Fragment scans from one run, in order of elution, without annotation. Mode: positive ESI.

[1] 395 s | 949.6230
184.074 999
496.335 496
497.343 306
185.078 63
184.041 57
478.331 56
498.349 44
330.184 44
518.320 42
164.065 40
110.068 37
301.153 37
315.129 37

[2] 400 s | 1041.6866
496.340 999
546.355 876
1041.690 374
547.359 285
497.342 264
104.106 137
184.072 133
518.322 79
548.361 61
498.343 40
478.324 34
649.455 32

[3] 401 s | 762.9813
104.105 999
518.322 171
105.110 114
184.070 72
459.234 39
515.445 38

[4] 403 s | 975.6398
496.339 999
497.344 281
184.074 111
104.107 76
498.347 57
496.238 35

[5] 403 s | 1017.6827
496.339 999
184.074 819
522.357 610
497.345 268
104.107 254
1017.681 216
523.361 171
524.362 104
544.332 78
520.340 57
498.356 50
186.076 48
536.356 47
504.335 45
522.307 45
522.273 44
510.355 44
502.302 40
518.321 39
545.332 35
479.333 33
521.347 33

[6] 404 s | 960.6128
480.306 999
339.288 573
462.297 318
481.308 250
340.295 123
522.351 99
184.071 94
419.246 68
482.305 60
463.294 54
216.065 45
142.021 40
204.084 31

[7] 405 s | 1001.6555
184.075 999
522.352 835
523.354 184
520.343 124
518.316 115
496.341 99
524.378 83
544.334 75
522.262 72
524.274 61
568.336 54
480.302 51
339.292 50
104.107 49
504.354 39
525.362 37
185.069 35
184.035 34
193.995 33
244.069 33
438.296 32
346.175 31

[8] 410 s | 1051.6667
522.353 999
523.356 337
544.339 227
104.106 160
524.356 146
184.071 124
525.361 72
545.339 63
1043.709 55
522.261 42
1044.706 37
504.349 37

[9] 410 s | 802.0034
104.107 999
544.339 503
522.354 186
801.997 154
545.330 101
523.354 99
105.111 85
546.357 80
580.341 67
536.405 61
798.548 61
455.235 60
184.052 54
568.272 53
184.075 49
541.325 48
544.187 48

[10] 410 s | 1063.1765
544.338 999
522.354 402
104.105 296
545.344 262
522.318 179
546.352 105
523.320 72
482.356 64

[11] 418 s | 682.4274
184.073 999
359.188 248
377.208 127
365.210 113
632.385 55
185.077 49
361.187 38
378.206 34
341.183 33

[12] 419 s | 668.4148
184.073 999
343.227 402
349.234 362
344.223 317
345.227 243
622.031 134
185.077 119
86.100 112
619.379 104
325.214 95
346.242 82
126.103 77
164.072 70
618.375 69
349.168 65
136.072 63
326.221 63
217.071 62
123.032 57
262.047 55
478.315 55

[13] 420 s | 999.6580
359.188 999
377.199 538
679.422 378
360.190 237
661.414 215
680.427 148
341.176 117
378.200 107
662.419 89
643.406 79
681.429 46
395.208 40
644.413 33
361.192 30

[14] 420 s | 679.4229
359.188 999
341.178 592
377.200 487
184.074 419
360.189 208
359.146 119
378.200 116
342.179 82
357.150 62
358.169 37
345.173 35
357.201 34
377.133 33
373.193 32
185.077 31

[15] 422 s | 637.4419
184.071 999
317.208 691
343.228 161
318.207 113
165.086 82
86.089 60
524.402 54
184.014 50
325.224 49
173.018 48
174.084 44

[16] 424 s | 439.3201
184.073 999
175.124 108
410.194 95
145.102 70
156.082 69
158.085 62
322.288 62
335.014 62
108.014 59
292.107 59
201.113 58
297.992 57
109.099 56
197.066 56
250.188 55
93.068 53
379.251 53
104.102 53
397.322 53

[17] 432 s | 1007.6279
482.324 999
341.305 330
483.328 318
464.309 176
526.292 145
527.298 96
342.308 95
184.073 91
522.362 57
421.284 54
484.332 47
106.048 41
465.321 38
260.052 36
422.268 34

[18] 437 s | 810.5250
184.073 999
185.076 217
627.453 111
628.468 99
524.365 78
487.284 75
81.064 66
86.099 61
488.290 57
157.067 56
161.128 56
625.338 51
806.536 49
771.475 48
339.301 45
794.366 44

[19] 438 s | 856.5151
184.075 999
207.994 116
185.077 110
454.208 76
260.121 68
288.171 64
282.142 59
546.358 59
149.099 58
369.197 56
184.019 53
821.083 53
173.126 52
201.081 51
822.442 48
843.525 48
363.266 48
612.395 48

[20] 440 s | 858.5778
184.073 999
104.106 129
671.496 116
675.552 63
107.090 51
673.521 50
235.112 44
341.308 44
245.151 43
258.112 41
386.269 39
496.366 39
825.517 38
173.071 37
856.577 37
399.143 35
421.260 34
183.098 34

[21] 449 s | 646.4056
184.073 999
470.372 250
469.363 209
646.407 59
168.033 52
471.376 52
442.251 51
465.297 50
199.026 46
628.390 46
631.151 46
496.343 44
546.363 44

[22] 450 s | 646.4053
184.073 999
469.365 900
470.363 336
199.020 105
104.107 96
471.372 92
185.076 66
469.302 59
125.007 56
451.354 46
165.088 43
471.327 43
200.029 40
646.410 39
453.357 35
604.191 34

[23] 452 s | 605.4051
165.090 999
184.069 144
166.089 135
104.105 102
205.125 74
137.132 43
313.971 40
342.116 40
487.273 38
129.062 37
172.941 37
258.099 37
365.205 34

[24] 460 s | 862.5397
184.072 999
185.075 108
184.028 102
261.233 57
396.134 56
842.489 55
808.268 54
190.176 54
258.228 53
844.469 53

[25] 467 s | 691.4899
357.237 999
184.073 571
358.243 178
359.252 49
104.105 31

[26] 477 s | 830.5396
184.072 999
647.506 158
361.284 102
207.994 77
184.033 53
649.511 38
502.318 35
648.503 34
165.059 32
201.158 32
203.176 32
357.239 32
410.055 32
828.540 32
362.273 31
810.520 31
315.176 30

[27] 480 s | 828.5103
184.074 999
647.509 105
361.277 105
207.995 71
104.107 64
203.173 50
129.071 42
199.071 41
161.093 38
362.278 37
185.079 37
155.033 36
374.166 35
465.227 34
213.125 33
643.479 33

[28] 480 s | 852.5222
184.071 999
208.001 291
671.502 154
185.068 102
86.093 90
236.177 65
269.148 63
393.205 63
791.430 56
229.124 55
119.084 54
186.080 52

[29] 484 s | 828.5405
184.073 999
185.080 140
647.504 115
207.994 78
361.277 52
135.119 42
826.509 39
325.203 35
227.184 34
784.426 34
145.104 34
157.098 33
794.531 33
316.112 32
98.985 32
647.423 32
120.971 31
131.089 31
743.472 31
341.186 30
636.935 30
770.427 30

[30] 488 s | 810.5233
184.072 999
627.456 403
751.456 309
752.452 153
628.460 149
185.075 140
810.524 115
624.514 77
623.514 75
337.274 67
629.472 59
86.099 58
753.459 53
425.148 36
333.195 33

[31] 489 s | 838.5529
184.074 999
509.278 420
510.286 258
838.563 86
185.075 81
779.471 81
836.551 51
777.459 46
283.212 45
338.187 41
781.486 41
104.096 39
657.491 38
329.051 37
653.478 37
333.187 36
208.005 36
341.285 36
779.355 36
124.995 35
376.938 35
209.126 33

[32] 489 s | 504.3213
375.171 999
319.105 915
320.110 293
263.053 237
431.237 193
376.169 85
262.145 68
319.017 66
321.100 65
432.225 59
171.122 58
431.154 54

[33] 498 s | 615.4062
335.163 999
333.151 126
336.173 123
353.173 79
337.173 72
334.168 52
351.172 38
339.158 37
255.060 35

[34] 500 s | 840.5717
184.073 999
657.504 307
781.492 287
840.579 207
654.472 150
782.510 148
655.496 146
658.511 133
779.483 124
185.079 107
838.564 104
778.469 68
783.509 67
777.465 62
653.479 56
780.472 55
659.523 50
656.479 49
783.460 39
87.101 37
104.089 34
836.542 32

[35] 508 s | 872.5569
184.073 999
86.098 115
185.077 115
817.493 66
403.230 62
647.204 62
243.020 59
823.477 59
821.489 56
857.487 56
628.363 55
190.049 52
396.158 51
472.826 51
546.415 51
870.508 51

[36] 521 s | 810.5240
751.447 999
184.070 846
627.454 839
810.517 454
752.450 373
628.452 344
623.495 121
629.457 87
753.461 70
164.006 69
609.441 66
752.369 49
628.380 44
146.978 43
610.442 42
624.501 38
808.490 34
337.265 33
489.343 33

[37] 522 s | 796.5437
184.073 999
613.478 169
796.554 161
737.469 143
614.489 76
738.461 59
611.458 48
735.436 42
185.075 39
146.980 38

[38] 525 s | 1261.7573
366.137 999
204.089 171
367.143 130
366.102 81
368.141 81
186.074 63
184.076 54
771.469 36
611.470 33

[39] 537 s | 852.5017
184.072 999
207.993 166
671.502 120
175.154 44
520.373 43
667.466 42
208.997 40
104.105 40
795.494 39
199.028 37
145.103 36
814.410 36
428.374 35

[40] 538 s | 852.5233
184.072 999
207.992 240
671.508 149
161.127 65
184.036 64
612.472 53
124.980 51
277.216 50
669.484 48
191.104 47
91.053 46
385.272 46
575.114 46
349.268 44
735.481 43
834.402 41
667.454 40

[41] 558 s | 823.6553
184.074 999
423.323 725
424.319 163
441.334 137
185.073 114
819.576 67
186.085 50
762.489 34
462.269 32
442.341 32
801.591 31
133.082 31
763.495 30

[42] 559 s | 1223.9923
423.322 999
424.324 284
441.333 210
823.669 115
824.670 88
442.336 64
425.332 48

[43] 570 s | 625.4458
622.025 999
623.030 509
540.005 170
165.088 119
331.952 77
223.069 74
393.970 66
244.995 49
539.953 47
541.006 46
477.980 44
287.937 43
540.073 40
352.966 39
299.060 39
476.979 37
229.956 37
396.953 36
415.966 35
184.074 35
559.033 35
325.053 33

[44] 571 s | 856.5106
184.071 999
599.508 219
207.996 173
313.283 130
671.500 87
385.274 83
185.061 75
675.531 60
195.962 53
231.174 53
693.287 53
285.957 51
119.085 50
167.061 50
350.775 50
693.147 50
536.219 48
176.155 47
191.131 46
204.194 46
673.499 46
146.980 45

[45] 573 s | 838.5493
184.073 999
313.272 158
599.503 155
600.499 85
265.951 66
314.279 62
401.144 62
83.085 54
337.283 54
657.498 51
518.204 48
417.137 47
164.005 45
838.553 43
145.107 42
165.164 42
315.280 42
279.939 41
109.064 38
139.085 38
241.961 37
185.080 36

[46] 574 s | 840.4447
184.073 999
599.502 255
313.272 171
600.497 110
185.078 64
419.154 62
133.101 59
401.135 52
314.281 51
203.183 49
207.980 45
838.565 44
428.152 43
157.100 41
81.071 40
211.008 38
361.026 38
135.115 38
147.120 37
119.086 36
365.130 35
601.487 33

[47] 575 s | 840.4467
184.074 999
599.502 199
600.515 146
313.263 122
401.133 61
269.228 48
185.078 48
201.165 39
403.166 39
402.124 35
131.086 34
314.280 34
81.068 33
782.495 33
145.096 32
86.099 32
779.503 31
323.057 31
167.148 30

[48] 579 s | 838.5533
184.073 999
599.502 306
313.274 180
185.078 149
600.515 75
314.270 65
411.955 62
175.108 61
162.125 57
86.098 54
111.082 54
201.115 52
337.279 52
454.287 51
317.055 48
658.500 48
193.098 47
95.070 46
272.047 46
309.831 46
207.134 45
375.278 45

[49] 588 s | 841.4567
184.073 999
599.501 256
313.267 127
600.511 80
597.478 77
339.309 57
185.074 53
248.953 53
601.509 53
239.239 46
184.037 43
537.134 42
780.419 40
401.158 39
203.173 38
509.280 38
403.156 38
479.952 38
166.173 36
420.148 36
269.215 35
476.163 35

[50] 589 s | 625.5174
622.032 999
623.035 354
540.006 131
477.995 108
621.938 59
355.061 57
351.952 57
457.964 51
415.958 50
285.014 50
558.017 46
269.928 44
622.973 41
171.010 40
267.004 38
395.989 38
475.990 37
541.027 37
331.954 36

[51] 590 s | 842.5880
184.075 999
599.515 123
313.277 114
600.509 108
269.229 100
249.945 54
123.111 53
78.046 52
248.248 51
395.158 49
203.180 48
87.097 47
149.128 47
226.868 46
602.523 45
341.286 44
415.052 44
185.078 43
842.578 43
369.355 43
196.089 42
445.170 42

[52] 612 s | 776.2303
355.070 999
184.072 700
356.071 403
299.060 366
371.101 361
359.027 344
223.062 320
385.271 268
429.093 250
372.101 243
297.081 232
285.013 180
357.066 175
386.280 158
390.278 156
430.090 153
301.061 125
358.067 120
360.026 111
431.089 111
167.053 108
281.052 108

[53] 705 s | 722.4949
607.390 999
551.328 866
495.266 823
685.434 609
663.451 608
552.333 464
608.396 397
664.457 245
496.276 142
439.203 116
353.236 91
497.280 76
686.429 72
663.395 70
607.325 66
553.333 56
609.403 53
720.574 47
719.553 46
665.479 39
551.258 37
439.169 35

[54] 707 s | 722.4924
551.326 999
607.392 980
685.436 850
495.265 816
663.453 553
552.332 403
608.391 359
664.455 263
496.267 235
609.399 112
665.465 102
553.324 78
686.449 66
497.265 63
439.215 47
608.328 37
495.182 31
663.363 31

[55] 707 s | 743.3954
685.435 999
686.431 401
83.061 227
80.049 116
600.512 94
495.285 85
81.054 83
299.067 71
84.083 59
196.865 57
687.419 57
375.227 56
80.947 56
686.311 54
663.496 52
495.253 51

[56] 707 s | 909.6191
247.167 999
124.087 631
685.440 157
248.167 134
686.435 121
687.463 76
125.086 66
230.142 61
247.102 56
123.051 50

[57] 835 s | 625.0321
622.031 999
623.033 292
540.007 181
477.991 72
558.015 68
455.988 50
393.973 46
475.998 43
541.008 31
331.955 31

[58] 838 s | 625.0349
622.028 999
623.033 228
540.005 124
477.989 65
558.019 49
541.005 40
393.972 40
415.972 34

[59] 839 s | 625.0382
622.029 999
623.031 310
540.006 184
477.988 73
393.973 51
558.021 44
475.995 42
413.975 38
415.972 34
541.004 33

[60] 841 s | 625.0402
622.030 999
623.033 285
540.006 178
558.017 63
477.991 55
475.994 50
393.970 39

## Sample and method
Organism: Mus musculus
Acquired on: maXis
Material: blood
Extract: methanol-water (7:3)
Treatment: vehicle gavage
Health: healthy
Method: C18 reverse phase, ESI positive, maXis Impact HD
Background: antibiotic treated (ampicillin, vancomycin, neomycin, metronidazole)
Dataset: Antibiotic Mice All Tissue
